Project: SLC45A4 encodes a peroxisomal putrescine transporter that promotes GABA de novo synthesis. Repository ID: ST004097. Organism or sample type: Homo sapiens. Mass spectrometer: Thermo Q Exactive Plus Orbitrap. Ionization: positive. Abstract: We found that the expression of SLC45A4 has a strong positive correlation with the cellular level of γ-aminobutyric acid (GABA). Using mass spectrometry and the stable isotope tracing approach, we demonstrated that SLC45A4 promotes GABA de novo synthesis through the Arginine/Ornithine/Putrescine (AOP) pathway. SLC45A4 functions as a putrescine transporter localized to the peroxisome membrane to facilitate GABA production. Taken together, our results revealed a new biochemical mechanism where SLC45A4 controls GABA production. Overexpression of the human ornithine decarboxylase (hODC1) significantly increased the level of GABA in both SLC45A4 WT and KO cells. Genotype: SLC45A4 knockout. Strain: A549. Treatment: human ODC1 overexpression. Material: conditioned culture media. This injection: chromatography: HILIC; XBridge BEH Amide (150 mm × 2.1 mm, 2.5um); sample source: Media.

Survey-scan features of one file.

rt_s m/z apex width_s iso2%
795 206.102 4.1e4 26 -
795 326.196 3.8e4 3 -
796 148.060 5.2e4 24 -
797 134.967 1.2e5 236 -
797 115.095 3.8e4 9 -
797 257.933 9.8e4 18 -
797 183.076 4.2e4 16 -
798 233.099 3.8e4 3 -
799 178.986 4.0e4 3 -
799 256.263 4.1e4 54 -
800 132.066 4.4e4 37 -
800 399.178 4.4e4 12 -
800 392.264 8.7e4 73 -
801 204.123 4.4e4 12 -
801 249.073 6.9e4 81 -
801 206.129 4.5e4 95 -
801 414.270 4.1e4 2 -
801 302.196 3.9e4 11 -
801 84.056 3.8e4 33 -
801 84.045 3.9e4 15 -
802 164.921 4.1e4 9 -
802 164.079 5.6e4 382 -
802 212.128 4.4e4 6 -
802 328.145 3.9e4 15 -
802 126.092 3.7e4 2 -
802 142.939 1.2e5 28 -
802 130.050 7.0e4 58 -
803 153.091 3.8e4 15 -
803 309.217 3.7e4 10 -
804 406.280 9.7e4 95 -
804 143.082 4.4e4 92 -
804 302.269 4.1e4 28 -
804 158.056 5.3e4 56 -
804 328.212 5.2e4 108 -
804 208.935 4.0e4 16 -
804 207.123 3.8e4 17 -
805 153.103 4.7e4 51 -
805 113.054 4.2e4 21 -
805 202.107 3.9e4 6 -
805 122.108 3.8e4 3 -
806 256.154 4.7e4 156 -
807 327.201 3.8e4 3 -
807 178.986 3.8e4 11 -
808 151.087 4.4e4 9 -
808 244.227 4.1e4 19 -
808 226.165 3.9e4 5 -
808 203.092 3.9e4 6 -
808 134.118 3.8e4 6 -
808 194.139 3.7e4 5 -
808 205.033 3.7e4 5 -
809 197.128 3.9e4 55 -
809 276.196 4.2e4 4 -
810 366.139 3.7e4 6 -
810 200.201 3.7e4 14 -
811 240.884 3.9e4 13 -
811 414.270 3.8e4 2 -
812 228.123 4.2e4 48 -
812 157.170 4.1e4 13 -
814 262.165 3.8e4 15 -
814 264.253 4.9e4 373 -
815 564.359 4.2e4 36 -
815 228.150 4.1e4 6 -
816 650.396 4.6e4 2 -
816 94.066 3.8e4 8 -
817 109.102 3.8e4 12 -
817 198.062 3.7e4 5 -
817 113.054 3.9e4 12 -
818 119.086 6.1e4 134 -
818 262.165 4.2e4 2 -
818 186.995 3.8e4 7 -
819 203.092 4.3e4 9 -
819 183.076 4.1e4 26 -
819 150.113 3.8e4 24 -
820 163.983 4.0e4 10 -
820 166.098 3.8e4 4 -
821 95.086 3.9e4 37 -
821 169.086 3.7e4 11 -
821 112.076 4.7e4 149 -
821 131.082 4.4e4 43 -
822 184.118 4.5e4 52 -
822 326.196 4.3e4 8 -
822 178.986 4.2e4 50 -
822 344.207 4.1e4 40 -
822 185.117 3.9e4 23 -
822 182.139 3.9e4 16 -
822 267.195 3.8e4 2 -
822 134.118 3.9e4 5 -
823 227.212 4.2e4 39 -
824 175.108 5.0e4 94 -
824 105.043 3.8e4 11 -
824 230.248 5.5e4 467 -
824 205.033 3.9e4 26 -
825 153.103 4.1e4 68 -
826 226.034 8.0e4 139 -
826 268.176 3.8e4 32 -
826 111.081 3.8e4 35 -
826 198.185 4.6e4 122 -
827 109.102 3.7e4 5 -
827 245.099 3.7e4 3 -
828 143.118 6.6e4 397 -
828 371.252 3.8e4 4 -
829 128.107 3.7e4 2 -
829 186.149 3.7e4 5 -
830 228.150 3.7e4 5 -
830 243.064 4.4e4 62 -
830 366.139 4.2e4 13 -
830 155.107 4.2e4 35 -
830 222.149 4.1e4 36 -
830 115.123 4.0e4 19 -
831 183.113 4.4e4 29 -
832 328.145 4.1e4 21 -
832 175.001 4.2e4 95 -
832 105.043 4.1e4 6 -
832 178.072 3.7e4 6 -
833 278.211 4.4e4 86 -
833 240.884 4.1e4 12 -
833 179.128 3.7e4 8 -
833 174.149 4.6e4 145 -
833 266.160 4.3e4 35 -
833 95.086 4.0e4 20 -
834 213.160 4.4e4 145 -
834 112.112 4.0e4 20 -
835 192.138 3.7e4 4 -
835 227.175 4.7e4 134 -
835 227.212 3.9e4 13 -
835 259.115 4.6e4 182 -
836 214.984 5.2e4 132 -
836 154.123 4.4e4 70 -
836 207.123 3.8e4 5 -
836 84.056 4.0e4 19 -
837 179.118 4.5e4 58 -
838 244.227 4.1e4 71 -
839 158.067 4.3e4 39 -
840 135.102 3.7e4 7 -
840 371.252 3.7e4 4 -
841 181.134 4.6e4 95 -
841 166.098 4.0e4 41 -
841 207.123 3.7e4 15 -
842 146.092 3.7e4 21 -
842 130.159 1.2e5 152 -
842 94.066 3.8e4 3 -
843 503.330 4.6e4 23 -
845 115.095 4.5e4 50 -
846 198.074 3.8e4 10 -
847 115.123 3.7e4 24 -
847 208.935 5.4e4 127 -
847 240.131 5.3e4 154 -
847 200.201 4.1e4 4 -
847 128.107 3.7e4 27 -
847 226.165 3.7e4 2 -
849 205.033 4.2e4 16 -
849 414.270 3.8e4 10 -
850 160.062 4.3e4 94 -
857 222.170 3.7e4 5 -
858 182.139 4.5e4 91 -
860 222.149 3.8e4 44 -
860 503.330 4.4e4 22 -
861 451.288 4.1e4 5 -
861 220.044 4.0e4 39 -
863 179.118 3.9e4 6 -
863 126.055 3.7e4 4 -
865 157.083 4.1e4 41 -
866 203.092 3.8e4 6 -
868 130.050 4.0e4 23 -
868 392.288 3.7e4 10 -
870 233.100 6.0e4 124 -
870 252.189 4.7e4 136 -
870 414.270 3.8e4 18 -
870 151.087 4.2e4 5 -
870 256.263 3.8e4 9 -
873 115.095 4.2e4 28 -
873 158.067 3.8e4 20 -
874 268.175 3.8e4 22 -
875 503.330 4.0e4 10 -
875 395.239 3.8e4 7 -
875 451.288 3.8e4 3 -
878 399.178 5.1e4 112 -
881 151.087 4.0e4 6 -
881 89.048 3.8e4 19 -
882 240.884 4.2e4 58 -
882 115.123 3.7e4 16 -
882 296.100 5.4e4 136 -
888 215.125 3.7e4 12 -
889 584.357 3.9e4 5 -
889 126.092 3.7e4 6 -
892 178.986 3.8e4 8 -
894 151.087 4.1e4 3 -
896 194.139 4.0e4 3 -
896 183.113 3.7e4 33 -
896 198.073 3.7e4 4 -
896 166.098 4.2e4 56 -
900 278.211 4.1e4 26 -
901 151.087 3.9e4 4 -
903 247.227 4.6e4 385 -
903 503.330 4.4e4 21 -
903 366.139 4.2e4 38 -
903 185.165 3.8e4 22 -
903 158.067 3.8e4 19 -
904 200.201 4.0e4 27 -
905 210.113 4.5e4 31 -
907 151.087 4.0e4 8 -
908 244.227 3.8e4 31 -
911 175.108 3.9e4 15 -
911 153.091 3.8e4 5 -
911 150.076 3.8e4 3 -
912 160.062 3.9e4 41 -
912 414.270 3.8e4 25 -
912 178.134 4.5e4 94 -
912 354.264 4.3e4 6 -
914 335.181 4.3e4 94 -
915 215.125 3.8e4 28 -
915 89.048 3.7e4 21 -
915 105.043 4.3e4 94 -
916 222.149 3.8e4 20 -
917 151.087 4.0e4 5 -
917 302.196 3.9e4 8 -
918 210.113 3.9e4 20 -
918 154.123 3.8e4 59 -
918 157.083 3.7e4 10 -
919 158.067 3.8e4 13 -
919 584.356 4.0e4 15 -
919 205.033 4.6e4 84 -
920 525.343 3.8e4 3 -
920 198.074 3.7e4 15 -
920 197.090 7.2e4 113 -
920 628.382 5.1e4 9 -
920 150.076 4.0e4 6 -
923 724.469 4.1e4 15 -
923 268.175 3.9e4 45 -
924 84.056 3.7e4 5 -
924 104.993 1.6e5 367 -
924 451.288 5.1e4 51 -
924 584.356 4.8e4 8 -
924 168.946 4.3e4 42 -
925 177.038 5.0e4 101 -
925 399.248 4.2e4 4 -
926 420.279 5.7e4 95 -
926 540.330 4.8e4 9 -
926 112.112 4.3e4 20 -
926 222.170 3.7e4 11 -
926 518.317 7.8e4 53 -
926 111.081 3.8e4 2 -
928 197.128 3.9e4 51 -
928 407.262 4.5e4 10 -
929 144.927 8.3e4 101 -
929 281.048 6.8e4 19 -
929 473.301 4.9e4 25 -
929 119.085 5.5e4 1 -
929 628.382 3.8e4 4 -
930 119.086 5.1e4 7 -
931 459.304 8.3e4 161 -
931 371.252 4.8e4 20 -
931 433.284 3.8e4 20 -
931 540.330 4.2e4 4 -
932 220.044 4.1e4 50 -
932 178.123 1.7e5 147 -
932 267.144 6.6e4 193 -
932 200.005 4.5e4 20 -
932 327.201 4.2e4 13 -
932 203.934 3.7e4 4 -
933 105.043 3.9e4 8 -
934 166.052 9.5e4 23 -
934 158.922 3.8e4 14 -
934 372.223 1.5e5 155 -
934 298.150 7.6e4 58 -
934 460.276 7.1e4 135 -
934 280.954 4.7e4 15 -
934 302.244 3.8e4 4 -
935 175.001 9.2e4 41 -
935 241.050 7.3e4 22 -
935 182.139 4.3e4 9 -
935 120.091 3.7e4 6 -
936 157.170 4.8e4 106 -
936 564.359 4.7e4 114 -
936 329.007 4.2e4 17 -
936 252.189 4.1e4 5 -
936 202.107 3.9e4 4 -
936 218.139 3.7e4 4 -
936 262.982 6.4e4 24 -
936 124.024 5.4e4 21 -
936 257.933 4.3e4 15 -
936 285.174 4.1e4 4 -
936 127.087 1.2e5 536 -
937 358.207 1.5e5 57 -
937 167.049 1.2e5 22 -
937 200.023 1.2e5 21 -
937 416.249 1.1e5 149 -
937 206.027 1.0e5 23 -
937 261.131 5.2e4 21 -
937 259.115 4.9e4 27 -
937 180.978 4.3e4 11 -
937 402.233 8.5e4 68 -
937 203.223 7.5e4 12 -
937 481.317 6.6e4 168 -
937 166.055 4.9e4 12 -
937 446.260 4.8e4 27 -
937 504.302 4.8e4 22 -
937 191.103 4.1e4 8 -
937 327.201 4.1e4 1 -
937 724.469 4.0e4 7 -
937 189.123 3.9e4 4 -
938 222.005 7.8e4 32 -
938 186.995 7.5e4 91 -
938 296.170 5.4e4 331 -
938 184.046 1.5e5 17 -
938 247.004 1.3e5 22 -
938 244.166 7.1e4 38 -
938 75.100 7.0e4 166 -
938 206.078 6.8e4 30 -
938 145.097 6.5e4 345 -
938 104.107 1.3e5 76 -
938 429.275 6.2e4 31 -
938 176.997 4.4e4 12 -
938 344.192 3.8e4 5 -
939 116.090 8.5e4 110 -
939 163.097 4.2e4 12 -
939 94.066 3.9e4 15 -
939 183.062 7.5e4 24 -
939 280.175 4.0e4 16 -
939 146.165 9.3e4 12 -
939 119.082 6.0e4 144 -
939 200.989 5.7e4 104 -
940 219.110 7.9e4 95 -
940 139.011 5.5e4 14 -
940 103.132 5.9e4 234 -
940 503.330 4.8e4 47 -
940 253.128 1.5e5 68 -
940 225.072 1.4e5 21 -
940 252.171 9.0e4 34 -
940 430.265 7.3e4 160 -
940 119.086 7.0e4 6 -
940 240.108 5.5e4 35 -
940 342.176 4.8e4 26 -
940 281.159 4.6e4 28 -
940 386.202 4.3e4 16 -
940 354.264 3.9e4 5 -
940 395.239 3.8e4 19 -
941 120.102 5.2e4 238 -
941 111.017 4.2e4 32 -
941 217.068 4.6e4 5 -
941 216.123 4.1e4 11 -
942 328.197 1.9e5 158 -
942 685.282 8.7e4 11 -
942 237.133 7.4e4 161 -
942 241.105 5.8e4 30 -
942 351.178 4.9e4 119 -
942 254.160 1.8e5 362 -
942 113.108 1.6e5 76 -
942 389.257 7.2e4 176 -
942 160.097 6.9e4 113 -
942 255.120 4.4e4 23 -
942 157.083 4.3e4 14 -
942 473.301 3.9e4 4 -
942 173.129 4.9e4 159 -
942 226.165 4.4e4 67 -
943 90.092 1.5e5 232 -
943 165.076 1.3e5 119 -
943 121.040 9.3e4 36 -
943 103.039 6.5e4 144 -
943 131.082 5.2e4 152 -
943 211.094 5.1e4 14 -
943 126.055 4.2e4 4 -
943 343.646 1.9e5 13 -
943 152.071 1.1e5 184 -
943 298.186 1.1e5 428 -
943 386.239 7.0e4 175 -
943 222.113 6.4e4 192 -
943 147.065 6.4e4 146 -
943 117.066 5.7e4 139 -
943 89.048 5.6e4 31 -
943 143.082 4.8e4 105 -
943 134.056 4.4e4 18 -
943 243.983 4.4e4 12 -
943 724.469 3.9e4 5 -
943 94.066 3.8e4 3 -
943 235.118 1.6e5 146 -
943 205.107 5.6e4 57 -
943 245.100 5.1e4 27 -
943 144.066 4.5e4 64 -
943 140.057 4.3e4 9 -
943 127.050 3.9e4 6 -
944 234.170 1.2e5 66 -
944 76.076 5.2e4 34 -
944 191.091 4.9e4 365 -
944 206.129 4.1e4 72 -
944 183.113 4.0e4 32 -
944 139.135 6.1e4 49 -
944 146.081 1.1e5 149 -
944 227.089 4.9e4 29 -
944 158.067 4.8e4 22 -
944 150.113 4.5e4 136 -
944 213.123 3.7e4 3 -
945 203.053 4.9e4 94 -
945 131.086 1.3e5 346 -
945 175.119 9.0e4 34 -
945 254.123 1.2e5 342 -
945 138.055 9.5e4 170 -
945 96.056 5.7e4 432 -
945 262.165 5.4e4 127 -
945 433.284 5.0e4 6 -
